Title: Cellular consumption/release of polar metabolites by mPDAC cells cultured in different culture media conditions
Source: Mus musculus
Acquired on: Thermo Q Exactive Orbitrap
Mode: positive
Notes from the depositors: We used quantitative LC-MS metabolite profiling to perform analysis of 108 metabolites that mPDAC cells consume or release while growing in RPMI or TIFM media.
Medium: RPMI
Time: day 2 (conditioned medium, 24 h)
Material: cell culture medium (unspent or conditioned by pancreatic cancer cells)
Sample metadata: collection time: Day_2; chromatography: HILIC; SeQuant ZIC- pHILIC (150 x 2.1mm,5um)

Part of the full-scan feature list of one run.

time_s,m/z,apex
149,241.108,3.0e5
149,171.102,3.0e5
149,185.129,2.8e5
149,262.130,2.7e5
149,236.167,2.7e5
149,215.128,2.7e5
149,294.192,2.6e5
149,216.124,2.4e5
149,200.146,2.3e5
149,340.197,2.3e5
149,181.086,2.2e5
149,155.107,2.2e5
149,185.118,2.0e5
149,179.107,1.9e5
149,190.144,1.8e5
149,230.176,1.8e5
149,231.124,1.6e5
149,297.132,1.5e5
149,309.182,1.5e5
149,157.086,1.5e5
149,186.113,1.3e5
149,654.439,1.3e5
149,281.101,1.3e5
149,250.129,1.3e5
149,378.213,1.2e5
149,453.345,1.1e5
149,253.106,1.1e5
149,339.142,1.1e5
149,273.092,1.0e5
149,356.372,9.9e4
149,245.187,9.8e4
149,158.118,9.6e4
149,212.165,9.2e4
149,165.076,8.9e4
149,366.399,7.1e4
150,321.131,5.9e5
150,246.134,5.2e5
150,201.113,4.3e5
150,244.119,4.3e5
150,201.160,4.0e5
